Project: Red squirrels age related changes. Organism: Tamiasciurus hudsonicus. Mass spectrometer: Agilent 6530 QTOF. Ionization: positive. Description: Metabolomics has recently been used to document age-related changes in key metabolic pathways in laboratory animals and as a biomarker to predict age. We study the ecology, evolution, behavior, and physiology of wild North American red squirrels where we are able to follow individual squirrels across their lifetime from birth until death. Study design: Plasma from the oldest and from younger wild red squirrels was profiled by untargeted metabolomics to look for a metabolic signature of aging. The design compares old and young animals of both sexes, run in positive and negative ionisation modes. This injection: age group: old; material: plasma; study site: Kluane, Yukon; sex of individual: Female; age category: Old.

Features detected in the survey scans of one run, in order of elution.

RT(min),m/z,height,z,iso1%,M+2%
1.84,136.043,3.4e3,-,-,-
1.85,443.129,6.9e3,1,20,-
1.86,422.109,2.7e3,-,-,-
1.87,552.179,4.2e3,1,36,-
1.88,152.057,1.7e4,-,-,-
1.88,353.040,3.2e3,-,-,-
1.89,422.103,2.8e3,2,44,-
1.89,211.087,3.3e3,-,-,-
1.89,294.157,2.6e3,-,-,-
1.94,145.038,2.9e3,-,-,-
1.99,194.117,2.8e3,-,-,-
2.02,262.165,1.6e4,1,17,-
2.02,203.056,2.8e3,-,-,-
2.04,195.066,3.3e3,-,-,-
2.05,212.092,1.7e4,1,12,4
2.07,174.112,6.3e3,-,-,-
2.09,166.050,2.8e3,-,-,-
2.11,293.244,5.9e3,-,-,-
2.13,99.045,3.2e3,-,-,-
2.14,139.037,8.7e3,-,-,-
2.14,169.047,1.6e4,-,-,-
2.18,142.965,2.9e3,-,-,-
2.21,144.066,8.3e3,-,-,-
2.23,94.065,5.3e3,1,14,-
2.23,136.075,5.0e3,-,-,-
2.23,163.086,3.2e3,-,-,-
2.24,231.074,3.2e3,-,-,-
2.24,158.153,3.6e3,-,-,-
2.25,289.090,4.1e3,-,-,-
2.29,141.052,3.0e3,-,-,-
2.29,322.122,8.2e3,1,22,9
2.29,101.060,5.6e3,-,-,-
2.30,97.969,3.0e3,-,-,-
2.32,153.065,5.5e3,-,-,-
2.33,89.060,3.3e3,-,-,-
2.34,151.096,1.4e4,1,9,-
2.36,84.960,5.4e3,-,-,-
2.39,320.207,5.4e3,1,23,-
2.39,110.009,2.8e3,-,-,-
2.41,247.129,9.0e3,1,14,-
2.42,182.985,5.0e3,-,-,-
2.43,172.977,8.7e3,1,8,-
2.43,142.966,2.7e3,-,-,-
2.44,126.974,3.2e3,-,-,-
2.44,98.097,3.3e3,-,-,-
2.51,209.014,1.0e4,1,24,7
2.51,132.068,5.5e3,1,16,-
2.51,374.095,3.9e3,1,23,13
2.54,247.094,1.3e4,-,-,-
2.55,118.054,5.7e3,-,-,-
2.56,320.172,1.3e4,1,17,4
2.56,103.023,5.6e3,1,10,-
2.57,131.016,1.5e4,1,13,-
2.58,146.084,1.2e4,-,-,-
2.59,298.081,3.0e3,1,17,-
2.59,239.047,6.4e3,-,-,-
2.60,237.051,3.2e3,-,-,-
2.69,118.086,6.0e3,-,-,-
2.69,182.985,5.1e3,-,-,-
2.70,132.101,5.3e3,-,-,-
2.70,86.097,2.6e3,-,-,-
2.74,158.003,4.8e3,-,-,-
2.74,202.144,6.0e3,-,-,-
2.74,230.096,4.1e3,-,-,-
2.76,126.975,3.8e3,-,-,-
2.83,137.048,2.9e3,1,18,-
2.84,366.125,5.5e3,1,23,9
2.84,97.969,3.5e3,-,-,-
2.84,127.049,3.4e3,-,-,-
2.85,260.095,2.6e3,-,-,-
2.88,157.084,3.3e3,-,-,-
2.88,311.123,3.1e3,-,-,-
2.89,225.045,5.4e3,-,-,-
2.89,135.012,4.0e3,-,-,-
2.89,207.033,3.3e3,-,-,-
2.90,242.071,3.1e3,-,-,-
2.94,142.965,3.0e3,-,-,-
2.94,276.181,2.8e3,1,18,-
2.97,222.092,2.7e3,-,-,-
2.99,207.088,5.2e3,-,-,-
2.99,203.079,5.0e3,-,-,-
3.00,127.075,3.4e3,-,-,-
3.01,185.078,7.0e3,1,13,-
3.02,204.082,2.9e3,-,-,-
3.03,182.079,4.3e3,-,-,-
3.03,221.092,3.9e3,-,-,-
3.04,158.081,9.0e3,-,-,-
3.04,160.096,2.7e3,-,-,-
3.04,180.063,1.4e4,1,13,-
3.07,141.054,3.2e3,-,-,-
3.08,202.144,1.1e4,1,15,-
3.09,100.112,1.6e4,1,7,-
3.16,171.062,2.8e3,-,-,-
3.19,172.977,8.6e3,-,-,-
3.19,158.016,4.5e3,-,-,-
3.22,200.073,2.9e3,-,-,-
3.31,166.084,1.3e4,-,-,-
3.31,144.102,8.5e3,-,-,-
3.34,158.004,4.5e3,-,-,-
3.38,129.537,4.8e3,-,-,-
3.38,150.052,3.7e3,-,-,-
3.39,461.211,1.1e4,1,21,6
3.40,380.128,1.4e4,1,22,-
3.40,216.067,2.7e3,-,-,-
3.48,126.975,3.5e3,-,-,-
3.49,261.102,4.5e3,-,-,-
3.52,209.128,4.8e3,1,19,-
3.55,146.117,6.7e3,1,15,-
3.55,100.112,2.6e3,-,-,-
3.59,61.008,5.9e3,-,-,-
3.64,101.060,4.5e3,1,14,-
3.66,129.055,1.0e4,-,-,-
3.67,147.061,8.0e3,-,-,-
3.67,111.044,7.4e3,-,-,-
3.67,279.076,3.4e3,-,-,-
3.68,159.091,1.4e4,-,-,-
3.68,133.081,5.4e3,-,-,-
3.68,179.070,5.3e3,-,-,-
3.68,433.165,4.1e3,1,30,35
3.68,197.110,3.1e3,-,-,-
3.69,413.177,1.5e4,1,26,5
3.69,132.084,8.8e3,-,-,-
3.69,130.065,6.0e3,-,-,-
3.69,145.078,3.2e3,-,-,-
3.70,146.061,1.3e4,-,-,-
3.70,161.085,7.7e3,1,12,-
3.70,144.079,6.0e3,-,-,-
3.70,143.070,4.1e3,-,-,-
3.70,431.170,3.7e3,1,40,-
3.70,131.065,2.9e3,-,-,-
3.70,245.048,2.6e3,-,-,-
3.71,243.054,4.0e3,-,-,-
3.72,382.180,6.1e3,1,22,-
3.75,312.130,3.2e3,-,-,-
3.75,384.118,2.6e3,-,-,-
3.83,304.176,4.6e3,1,24,-
3.85,139.073,1.6e4,1,9,-
3.85,132.101,3.2e3,-,-,-
3.87,197.127,3.9e3,-,-,-
3.90,287.074,8.0e3,1,13,-
3.90,153.053,2.9e3,-,-,-
3.90,59.050,5.1e3,-,-,-
3.91,205.047,2.8e3,-,-,-
3.93,188.127,8.6e3,1,16,-
3.96,118.086,5.2e3,-,-,-
4.03,158.082,6.1e3,-,-,-
4.04,180.064,5.7e3,-,-,-
4.04,83.050,2.9e3,-,-,-
4.05,382.179,2.8e3,1,26,-
4.10,304.104,8.5e3,1,17,-
4.10,163.016,7.8e3,2,19,-
4.10,159.024,2.7e3,-,-,-
4.11,183.529,4.8e3,2,19,-
4.17,192.069,4.6e3,-,-,-
4.19,181.083,9.2e3,1,14,-
4.19,214.051,4.6e3,-,-,-
4.21,247.144,9.2e3,1,18,-
4.23,187.094,9.7e3,-,-,-
4.23,165.113,3.2e3,-,-,-
4.28,236.128,4.4e3,-,-,-
4.31,153.055,2.9e3,-,-,-
4.32,110.009,3.5e3,-,-,-
4.33,137.060,1.2e4,1,11,-
4.33,321.095,4.4e3,1,16,-
4.34,180.102,4.3e3,-,-,-
4.35,293.065,2.7e3,-,-,-
4.37,182.080,3.3e3,-,-,-
4.38,220.119,2.6e3,-,-,-
4.40,189.019,3.9e3,1,14,-
4.40,211.060,2.6e3,-,-,-
4.42,261.145,2.6e3,1,28,-
4.46,157.084,1.0e4,-,-,-
4.46,135.102,2.8e3,-,-,-
4.48,146.063,4.5e3,-,-,-
4.48,226.017,3.2e3,-,-,-
4.49,210.045,3.9e3,-,-,-
4.50,225.104,8.3e3,-,-,-
4.54,246.170,9.0e3,-,-,-
4.55,223.065,4.8e3,-,-,-
4.56,298.098,1.2e4,1,16,-
4.56,245.046,1.0e4,1,12,-
4.57,175.034,2.8e3,-,-,-
4.58,508.270,5.2e3,1,26,-
4.59,414.184,8.2e3,1,23,34
4.59,424.212,5.2e3,1,28,-
4.59,198.045,4.9e3,-,-,-
4.59,97.038,3.4e3,-,-,-
4.60,311.128,4.0e3,-,-,-
4.66,246.170,1.7e4,1,14,-
4.69,151.072,4.6e3,-,-,-
4.70,248.117,6.8e3,-,-,-
4.74,181.082,2.9e3,-,-,-
4.78,166.049,4.5e3,-,-,-
4.78,155.069,4.4e3,-,-,-
4.78,206.040,2.8e3,-,-,-
4.87,315.108,1.3e4,1,17,6
4.87,177.032,5.8e3,2,18,-
4.88,651.191,1.2e4,1,34,9
4.88,353.065,2.9e3,-,-,-
4.88,242.062,2.6e3,-,-,-
